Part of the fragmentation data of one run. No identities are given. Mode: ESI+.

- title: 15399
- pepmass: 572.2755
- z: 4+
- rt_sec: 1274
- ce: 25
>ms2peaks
1005.903: 120
1005.408: 248
1004.908: 323
1004.409: 226
716.987: 259
716.655: 356
716.319: 229
242.925: 121
232.896: 233
140.143: 1000

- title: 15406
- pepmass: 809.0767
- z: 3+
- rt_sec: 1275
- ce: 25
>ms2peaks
1145.016: 96
1144.539: 359
1144.042: 508
1143.550: 329
1074.472: 50
809.075: 355
750.500: 53
226.951: 112
141.147: 76
140.143: 1000

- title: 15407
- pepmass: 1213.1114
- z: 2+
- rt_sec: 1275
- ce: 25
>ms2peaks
1213.129: 425
1144.566: 46
1144.055: 123
1143.543: 79
242.926: 64
226.951: 228
158.964: 83
141.146: 67
140.143: 1000
90.977: 60

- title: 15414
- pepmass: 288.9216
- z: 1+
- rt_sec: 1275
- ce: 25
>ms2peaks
220.934: 579
90.977: 1000

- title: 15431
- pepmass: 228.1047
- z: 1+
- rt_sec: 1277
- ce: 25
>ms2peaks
228.104: 1000
186.058: 41
175.148: 21
159.967: 77
158.964: 43
109.101: 27
95.086: 24
92.981: 30
91.980: 218
90.977: 502

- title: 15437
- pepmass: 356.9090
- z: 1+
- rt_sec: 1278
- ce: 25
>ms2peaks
288.921: 450
220.934: 1000
90.977: 503

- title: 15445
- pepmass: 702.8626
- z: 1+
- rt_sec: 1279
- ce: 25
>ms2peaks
430.913: 76
362.925: 230
294.938: 60
226.951: 1000
158.964: 126
90.977: 49

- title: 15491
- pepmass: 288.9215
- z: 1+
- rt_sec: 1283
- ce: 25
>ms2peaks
220.934: 561
90.977: 1000

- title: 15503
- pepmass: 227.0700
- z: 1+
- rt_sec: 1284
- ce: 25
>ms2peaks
158.964: 163
90.977: 1000
84.960: 42

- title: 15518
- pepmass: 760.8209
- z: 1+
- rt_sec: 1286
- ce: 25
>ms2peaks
352.897: 47
226.951: 88
216.923: 56
184.073: 1000

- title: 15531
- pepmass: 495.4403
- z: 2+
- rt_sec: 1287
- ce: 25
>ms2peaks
495.440: 1000
439.203: 331
436.891: 90
395.852: 100
383.139: 157
336.802: 284
318.792: 187
183.174: 122
109.101: 108
95.086: 179

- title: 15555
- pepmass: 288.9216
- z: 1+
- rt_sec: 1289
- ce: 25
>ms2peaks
220.934: 567
90.977: 1000

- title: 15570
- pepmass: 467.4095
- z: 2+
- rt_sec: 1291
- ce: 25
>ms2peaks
467.411: 1000
385.798: 82
262.922: 215
183.174: 97
155.143: 64
109.101: 166
95.086: 179
90.977: 91
85.102: 83
81.070: 86

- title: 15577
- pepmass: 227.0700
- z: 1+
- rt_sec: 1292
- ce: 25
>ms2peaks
158.964: 173
143.997: 70
125.986: 43
90.977: 1000
84.960: 89

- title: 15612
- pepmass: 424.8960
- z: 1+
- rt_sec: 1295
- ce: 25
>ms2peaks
288.921: 745
220.934: 1000
90.977: 527

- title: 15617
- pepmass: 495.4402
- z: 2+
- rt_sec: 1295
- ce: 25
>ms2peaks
495.440: 1000
439.202: 366
436.890: 207
395.852: 132
383.141: 125
336.801: 546
319.799: 113
318.791: 380
109.101: 101
95.086: 130

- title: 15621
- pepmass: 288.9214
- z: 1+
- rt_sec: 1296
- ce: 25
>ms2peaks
220.934: 580
90.977: 1000

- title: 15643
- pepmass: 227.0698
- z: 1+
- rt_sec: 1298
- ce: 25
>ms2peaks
163.027: 51
158.964: 160
143.997: 149
125.986: 82
90.977: 1000
84.960: 189

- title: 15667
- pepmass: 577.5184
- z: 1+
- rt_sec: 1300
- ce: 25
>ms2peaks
577.515: 1000
265.251: 85
239.236: 67
121.101: 65
109.101: 116
97.101: 104
95.086: 184
85.101: 78
83.086: 131
81.070: 140

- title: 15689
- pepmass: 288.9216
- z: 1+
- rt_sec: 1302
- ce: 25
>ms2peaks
220.934: 567
90.977: 1000

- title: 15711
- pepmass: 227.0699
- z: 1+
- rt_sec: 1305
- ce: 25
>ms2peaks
163.027: 64
158.964: 163
143.997: 172
125.986: 111
90.977: 1000
84.960: 232

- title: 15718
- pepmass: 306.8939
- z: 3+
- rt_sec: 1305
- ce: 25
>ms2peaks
289.178: 140
271.170: 54
260.889: 58
238.907: 204
216.899: 65
164.920: 284
158.964: 92
90.977: 1000

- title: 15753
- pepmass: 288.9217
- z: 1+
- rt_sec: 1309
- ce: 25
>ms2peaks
220.934: 598
90.977: 1000

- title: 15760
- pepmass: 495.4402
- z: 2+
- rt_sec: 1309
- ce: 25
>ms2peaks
495.440: 1000
439.202: 387
436.891: 215
395.851: 180
383.141: 175
336.802: 665
319.799: 148
318.791: 403
183.174: 117
95.086: 145

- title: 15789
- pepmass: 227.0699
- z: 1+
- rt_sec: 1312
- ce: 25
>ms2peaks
186.043: 85
167.013: 70
163.028: 149
162.007: 57
158.964: 147
143.997: 409
125.986: 256
102.971: 92
90.977: 1000
84.960: 568

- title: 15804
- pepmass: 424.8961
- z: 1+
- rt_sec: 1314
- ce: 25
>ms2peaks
383.802: 67
374.858: 89
356.847: 198
288.921: 756
220.934: 1000
164.920: 85
158.964: 55
96.922: 50
95.086: 89
90.977: 708

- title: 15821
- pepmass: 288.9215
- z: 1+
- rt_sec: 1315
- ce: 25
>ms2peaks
220.934: 588
90.977: 1000

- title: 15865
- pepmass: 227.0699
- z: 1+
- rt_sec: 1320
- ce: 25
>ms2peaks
186.043: 97
167.012: 102
163.027: 177
162.007: 75
158.964: 168
143.997: 536
125.986: 338
102.971: 110
90.977: 1000
84.960: 697

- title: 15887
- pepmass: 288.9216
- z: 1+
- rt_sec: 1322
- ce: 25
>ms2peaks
220.934: 562
90.977: 1000

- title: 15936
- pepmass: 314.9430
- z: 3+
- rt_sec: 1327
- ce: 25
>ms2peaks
298.244: 256
291.927: 167
280.235: 255
268.911: 1000
264.870: 360
259.191: 250
250.900: 847
246.859: 406
203.127: 407
184.889: 240

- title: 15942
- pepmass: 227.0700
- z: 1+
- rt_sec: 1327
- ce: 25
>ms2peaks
186.043: 120
167.013: 126
163.027: 263
162.007: 93
158.964: 179
143.997: 719
125.986: 454
102.970: 150
90.977: 1000
84.960: 964

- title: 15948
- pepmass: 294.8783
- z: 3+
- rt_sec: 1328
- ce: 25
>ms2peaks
294.879: 455
277.216: 646
266.891: 156
259.205: 130
244.901: 182
226.890: 133
167.142: 117
164.920: 1000
137.059: 107
90.977: 146

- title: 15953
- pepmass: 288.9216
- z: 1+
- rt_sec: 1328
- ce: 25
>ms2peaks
220.934: 565
90.977: 1000

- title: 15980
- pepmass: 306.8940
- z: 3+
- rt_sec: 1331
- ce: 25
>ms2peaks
289.179: 110
260.886: 88
246.859: 42
238.906: 204
216.899: 87
213.674: 59
164.920: 107
158.964: 89
90.977: 1000
88.112: 68

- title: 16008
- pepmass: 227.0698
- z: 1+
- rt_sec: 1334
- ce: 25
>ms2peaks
186.043: 112
167.012: 160
163.027: 251
162.007: 105
158.964: 143
143.997: 723
125.986: 498
102.970: 152
90.977: 880
84.960: 1000

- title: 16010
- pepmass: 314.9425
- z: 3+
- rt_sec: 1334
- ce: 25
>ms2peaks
298.246: 213
291.926: 153
280.235: 191
268.911: 1000
264.870: 283
259.190: 176
250.901: 772
246.859: 305
203.128: 355
184.889: 264

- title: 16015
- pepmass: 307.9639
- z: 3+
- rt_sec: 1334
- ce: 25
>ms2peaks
290.213: 202
284.935: 481
266.927: 454
244.903: 533
243.921: 994
238.918: 211
226.893: 620
220.905: 1000
202.896: 292
90.977: 666

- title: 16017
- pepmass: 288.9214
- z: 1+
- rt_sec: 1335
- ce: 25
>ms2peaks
220.934: 540
90.977: 1000

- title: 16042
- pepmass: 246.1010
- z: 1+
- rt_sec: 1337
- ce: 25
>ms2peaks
229.143: 265
187.096: 988
178.902: 364
169.086: 514
164.922: 573
163.027: 545
146.912: 284
143.997: 601
125.986: 291
84.960: 1000

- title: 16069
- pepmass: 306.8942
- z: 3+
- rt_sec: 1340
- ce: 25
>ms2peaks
289.179: 119
260.887: 93
238.907: 180
216.899: 86
214.823: 41
164.920: 99
158.964: 89
90.977: 1000

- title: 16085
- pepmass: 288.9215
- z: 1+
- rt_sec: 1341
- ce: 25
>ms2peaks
220.934: 555
90.977: 1000

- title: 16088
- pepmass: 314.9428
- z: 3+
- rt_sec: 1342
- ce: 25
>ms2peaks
298.245: 139
280.234: 166
268.911: 1000
264.869: 194
259.188: 162
250.900: 736
246.858: 177
232.889: 121
203.127: 225
184.888: 186

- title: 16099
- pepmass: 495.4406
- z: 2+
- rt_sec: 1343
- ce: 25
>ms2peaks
495.441: 1000
439.202: 496
436.893: 164
395.852: 126
383.141: 199
336.802: 400
318.791: 248
109.101: 142
95.086: 147
85.102: 106

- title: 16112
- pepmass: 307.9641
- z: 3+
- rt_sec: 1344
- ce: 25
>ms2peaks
290.180: 208
284.937: 404
266.925: 471
244.904: 511
243.922: 1000
226.892: 482
225.912: 214
220.906: 937
202.894: 292
90.977: 933

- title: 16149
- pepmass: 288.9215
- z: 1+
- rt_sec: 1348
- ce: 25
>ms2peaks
220.934: 570
90.977: 1000

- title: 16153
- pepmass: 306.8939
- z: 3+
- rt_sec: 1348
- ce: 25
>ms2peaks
289.178: 129
260.884: 89
238.907: 197
216.900: 62
164.919: 43
158.964: 104
90.977: 1000
88.112: 57

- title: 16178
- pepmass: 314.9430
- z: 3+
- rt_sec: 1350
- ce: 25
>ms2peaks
298.245: 120
291.927: 125
273.916: 136
268.911: 1000
264.869: 162
250.900: 712
246.859: 162
232.889: 118
203.127: 223
184.889: 118

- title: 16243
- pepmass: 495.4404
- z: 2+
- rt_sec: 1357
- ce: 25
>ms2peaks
495.440: 1000
439.202: 490
436.891: 109
395.852: 102
383.140: 241
336.802: 358
318.791: 263
183.174: 96
109.101: 129
95.086: 168

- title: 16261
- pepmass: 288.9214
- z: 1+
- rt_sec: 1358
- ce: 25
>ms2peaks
220.934: 564
90.977: 1000

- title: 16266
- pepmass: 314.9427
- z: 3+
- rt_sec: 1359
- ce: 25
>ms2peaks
298.245: 120
280.234: 117
268.911: 1000
264.870: 185
259.190: 140
250.900: 713
246.859: 210
232.890: 138
203.127: 270
184.889: 164

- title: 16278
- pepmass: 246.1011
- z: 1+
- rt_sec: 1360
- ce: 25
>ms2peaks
229.144: 260
187.096: 1000
178.902: 604
169.085: 558
164.922: 750
163.028: 577
146.911: 387
143.997: 506
125.986: 356
84.960: 913

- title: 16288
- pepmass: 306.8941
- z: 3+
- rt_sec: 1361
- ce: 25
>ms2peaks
289.179: 134
271.169: 44
264.871: 63
260.884: 96
238.906: 209
216.899: 78
164.920: 70
158.964: 78
90.977: 1000
88.112: 135

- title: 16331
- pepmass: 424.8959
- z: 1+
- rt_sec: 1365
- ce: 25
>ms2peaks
374.858: 100
356.848: 197
288.921: 664
220.934: 1000
164.920: 95
102.127: 43
96.922: 41
95.086: 54
90.977: 580

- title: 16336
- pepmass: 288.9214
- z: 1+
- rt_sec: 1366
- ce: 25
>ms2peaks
220.934: 583
90.977: 1000

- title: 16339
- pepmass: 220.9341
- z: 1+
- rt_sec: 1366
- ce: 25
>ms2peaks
90.977: 1000

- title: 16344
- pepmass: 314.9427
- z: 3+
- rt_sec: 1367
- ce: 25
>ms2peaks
298.244: 133
280.235: 144
268.911: 1000
264.870: 186
259.190: 146
250.900: 730
246.859: 213
232.891: 151
203.127: 217
184.889: 160

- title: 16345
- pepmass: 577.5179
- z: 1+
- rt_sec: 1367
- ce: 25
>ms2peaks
577.515: 1000
265.251: 109
239.236: 71
121.101: 76
109.101: 144
97.101: 119
95.086: 206
85.101: 101
83.086: 114
81.070: 148

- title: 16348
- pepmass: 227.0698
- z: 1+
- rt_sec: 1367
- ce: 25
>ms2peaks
186.043: 99
167.012: 148
163.027: 230
162.007: 96
158.964: 171
143.996: 767
125.986: 469
102.970: 156
90.977: 989
84.960: 1000

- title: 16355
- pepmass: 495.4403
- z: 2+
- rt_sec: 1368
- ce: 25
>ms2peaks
495.440: 1000
439.203: 492
383.139: 169
336.802: 176
318.792: 154
183.174: 120
109.101: 125
95.086: 168
90.977: 95
85.101: 108

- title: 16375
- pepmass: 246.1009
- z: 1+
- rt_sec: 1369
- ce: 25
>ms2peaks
229.143: 319
187.096: 1000
178.901: 525
169.086: 460
164.922: 806
163.027: 415
146.912: 326
143.997: 418
125.987: 290
84.960: 655

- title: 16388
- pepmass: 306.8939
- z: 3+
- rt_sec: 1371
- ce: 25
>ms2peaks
289.179: 146
264.870: 49
260.884: 84
242.888: 47
238.907: 213
216.899: 74
164.920: 47
158.964: 86
90.977: 1000
88.112: 128

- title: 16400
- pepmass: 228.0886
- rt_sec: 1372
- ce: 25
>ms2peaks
193.158: 287
186.981: 339
175.148: 478
163.964: 1000
145.954: 267
143.997: 440
125.987: 389
109.101: 209
95.086: 240
84.960: 377

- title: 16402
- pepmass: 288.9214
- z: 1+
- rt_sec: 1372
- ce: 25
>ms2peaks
220.934: 618
90.977: 1000

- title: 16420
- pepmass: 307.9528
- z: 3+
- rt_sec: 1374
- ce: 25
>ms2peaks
284.935: 269
266.927: 295
244.904: 335
243.922: 1000
238.916: 206
226.892: 541
225.911: 187
220.905: 840
202.895: 383
90.977: 462

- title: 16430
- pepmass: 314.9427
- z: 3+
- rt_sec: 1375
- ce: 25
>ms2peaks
298.246: 136
291.927: 136
280.235: 128
268.911: 1000
264.870: 204
250.900: 708
246.858: 184
232.890: 126
203.127: 281
184.888: 196

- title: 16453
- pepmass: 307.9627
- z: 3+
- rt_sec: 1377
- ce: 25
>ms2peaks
284.937: 331
266.931: 325
244.903: 427
243.922: 1000
238.915: 176
226.893: 710
225.912: 253
220.906: 972
202.894: 419
90.977: 526

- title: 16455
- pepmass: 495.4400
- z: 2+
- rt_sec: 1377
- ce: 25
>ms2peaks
495.441: 1000
439.202: 428
383.141: 194
336.802: 200
318.791: 129
109.101: 106
95.086: 152
90.977: 106
85.102: 104
81.070: 78

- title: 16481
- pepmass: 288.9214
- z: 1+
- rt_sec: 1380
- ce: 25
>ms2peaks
220.934: 600
90.977: 1000

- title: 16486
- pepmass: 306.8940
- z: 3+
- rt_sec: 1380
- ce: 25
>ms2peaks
289.180: 134
264.871: 49
260.885: 83
246.860: 60
238.907: 157
216.899: 77
214.430: 48
158.964: 92
90.977: 1000
88.112: 97

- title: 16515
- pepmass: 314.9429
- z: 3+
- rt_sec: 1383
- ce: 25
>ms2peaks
298.245: 140
291.927: 139
280.235: 126
268.911: 1000
264.869: 214
259.189: 153
250.900: 751
246.859: 191
203.127: 296
184.889: 156

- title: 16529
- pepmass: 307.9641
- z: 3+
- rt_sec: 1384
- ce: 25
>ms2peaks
290.213: 191
284.937: 434
266.930: 311
244.903: 534
243.922: 981
238.916: 247
226.893: 494
220.906: 1000
202.895: 402
90.977: 922

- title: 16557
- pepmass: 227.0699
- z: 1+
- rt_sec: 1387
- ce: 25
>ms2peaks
186.043: 85
167.013: 116
163.027: 211
162.007: 88
158.964: 165
143.997: 626
125.986: 375
102.970: 117
90.977: 1000
84.960: 790

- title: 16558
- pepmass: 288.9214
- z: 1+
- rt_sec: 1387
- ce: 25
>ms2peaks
220.934: 610
90.977: 1000

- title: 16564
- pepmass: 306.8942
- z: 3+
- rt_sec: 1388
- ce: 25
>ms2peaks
289.179: 106
260.883: 94
246.859: 43
238.906: 214
216.899: 69
158.964: 83
90.977: 1000
88.112: 75

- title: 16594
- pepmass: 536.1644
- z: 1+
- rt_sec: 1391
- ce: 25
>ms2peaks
415.035: 267
359.028: 148
344.976: 95
330.844: 125
299.061: 1000
281.050: 107
223.064: 68
167.056: 200
149.044: 70
90.977: 224

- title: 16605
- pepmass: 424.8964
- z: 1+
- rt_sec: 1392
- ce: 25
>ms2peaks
378.836: 58
374.857: 76
356.848: 140
328.863: 59
288.921: 680
220.959: 52
220.934: 1000
96.922: 54
95.086: 92
90.977: 594

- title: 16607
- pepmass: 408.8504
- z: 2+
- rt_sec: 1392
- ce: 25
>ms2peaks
350.894: 257
340.864: 500
282.905: 311
278.895: 175
232.910: 145
220.935: 199
164.921: 221
158.964: 155
90.977: 529
80.948: 1000

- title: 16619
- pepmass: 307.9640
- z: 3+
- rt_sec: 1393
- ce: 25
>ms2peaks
290.214: 161
284.936: 345
266.931: 396
244.903: 424
243.922: 914
238.916: 215
226.892: 680
220.905: 914
202.895: 286
90.977: 1000

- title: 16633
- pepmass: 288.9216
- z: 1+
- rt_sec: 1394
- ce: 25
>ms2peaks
220.934: 589
90.977: 1000

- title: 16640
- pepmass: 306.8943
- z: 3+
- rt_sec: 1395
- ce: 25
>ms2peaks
289.180: 102
260.886: 89
238.907: 226
216.898: 88
164.921: 44
158.964: 78
90.977: 1000
88.112: 58

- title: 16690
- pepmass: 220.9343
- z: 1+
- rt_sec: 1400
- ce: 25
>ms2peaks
90.977: 1000

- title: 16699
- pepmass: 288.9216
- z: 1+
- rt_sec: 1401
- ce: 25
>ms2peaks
220.934: 562
90.977: 1000

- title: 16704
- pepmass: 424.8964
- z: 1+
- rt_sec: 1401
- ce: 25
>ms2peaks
378.840: 49
374.860: 81
356.849: 127
328.861: 51
288.922: 700
220.934: 1000
102.128: 44
96.922: 57
95.086: 53
90.977: 542

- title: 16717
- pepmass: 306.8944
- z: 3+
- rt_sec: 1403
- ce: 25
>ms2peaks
289.179: 111
260.889: 78
238.907: 199
216.899: 64
158.964: 69
90.977: 1000

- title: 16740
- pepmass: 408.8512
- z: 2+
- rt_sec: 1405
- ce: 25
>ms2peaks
350.893: 170
340.864: 338
282.905: 283
278.894: 117
232.910: 124
220.934: 136
164.920: 144
107.967: 148
90.977: 391
80.948: 1000

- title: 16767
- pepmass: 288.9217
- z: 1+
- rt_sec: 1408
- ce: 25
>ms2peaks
220.934: 595
90.977: 1000

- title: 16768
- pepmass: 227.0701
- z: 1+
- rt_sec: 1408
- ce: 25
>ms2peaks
186.043: 76
167.013: 117
163.027: 172
162.007: 86
158.964: 158
143.997: 546
125.986: 371
102.970: 126
90.977: 1000
84.960: 731

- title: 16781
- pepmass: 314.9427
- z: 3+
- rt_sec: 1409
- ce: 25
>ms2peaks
298.246: 172
280.235: 136
273.917: 139
268.911: 1000
264.870: 243
259.189: 220
250.900: 688
246.859: 248
203.127: 409
184.888: 182

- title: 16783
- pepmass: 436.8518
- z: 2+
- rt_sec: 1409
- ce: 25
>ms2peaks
620.037: 68
380.012: 63
345.740: 71
288.954: 102
288.921: 905
220.934: 1000
215.471: 99
97.101: 64
95.086: 97
90.977: 414

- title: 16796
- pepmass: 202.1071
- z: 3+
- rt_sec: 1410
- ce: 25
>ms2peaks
202.106: 292
185.118: 203
185.080: 1000
184.133: 232
167.106: 397
167.070: 240
159.969: 143
149.059: 300
142.086: 154
139.075: 175

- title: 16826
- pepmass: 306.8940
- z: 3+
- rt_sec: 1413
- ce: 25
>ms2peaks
289.179: 114
260.884: 64
238.907: 166
216.899: 88
158.963: 83
90.977: 1000
88.112: 50

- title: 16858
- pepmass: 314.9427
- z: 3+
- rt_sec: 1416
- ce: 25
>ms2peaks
291.927: 132
280.235: 164
273.916: 156
268.911: 1000
264.869: 174
259.190: 179
250.901: 757
246.859: 170
232.890: 146
203.127: 318

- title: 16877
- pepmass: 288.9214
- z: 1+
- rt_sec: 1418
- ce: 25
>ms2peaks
220.934: 581
90.977: 1000

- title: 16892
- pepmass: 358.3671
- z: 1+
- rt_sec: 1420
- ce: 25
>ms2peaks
358.368: 1000
339.903: 24
316.887: 17
298.876: 66
221.939: 20
220.934: 42
170.957: 20
168.964: 21
116.052: 18
90.977: 75

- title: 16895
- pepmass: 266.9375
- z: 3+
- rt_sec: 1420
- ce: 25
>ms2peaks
262.953: 63
249.184: 262
243.922: 240
239.201: 73
238.916: 267
225.912: 65
220.906: 1000
202.895: 304
98.985: 77
95.086: 81

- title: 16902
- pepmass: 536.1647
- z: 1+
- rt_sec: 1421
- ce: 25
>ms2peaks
503.104: 112
415.035: 226
359.027: 129
344.975: 107
330.844: 115
299.061: 1000
281.051: 102
167.055: 235
90.977: 219
80.948: 72

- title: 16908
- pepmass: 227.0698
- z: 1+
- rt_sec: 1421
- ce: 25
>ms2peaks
186.043: 65
167.012: 94
163.027: 127
162.007: 56
158.964: 148
143.996: 430
125.986: 286
102.970: 89
90.977: 1000
84.960: 558

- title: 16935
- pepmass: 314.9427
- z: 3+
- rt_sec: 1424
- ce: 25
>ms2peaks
298.244: 151
291.928: 134
280.235: 129
268.911: 1000
264.869: 189
259.190: 214
250.900: 791
246.859: 180
203.127: 410
184.888: 177

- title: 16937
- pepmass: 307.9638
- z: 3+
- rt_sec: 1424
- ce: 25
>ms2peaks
284.937: 420
266.930: 387
244.903: 294
243.921: 681
238.917: 213
226.892: 412
220.906: 548
213.875: 317
202.895: 279
90.977: 1000

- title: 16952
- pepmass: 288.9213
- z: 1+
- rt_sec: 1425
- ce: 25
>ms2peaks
220.934: 593
90.977: 1000

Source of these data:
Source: Homo sapiens
Instrument: ABI Sciex 6600 TripleTOF
Sample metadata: strain: PLC/PRF/5 (PLC) hepatocellular carcinoma cell line; material: Cultured cells; genotype: circLARP2 knockout; chromatography: HILIC; ACQUITY UPLC BEH Amide (100 x 2.1mm,1.7um)
Study: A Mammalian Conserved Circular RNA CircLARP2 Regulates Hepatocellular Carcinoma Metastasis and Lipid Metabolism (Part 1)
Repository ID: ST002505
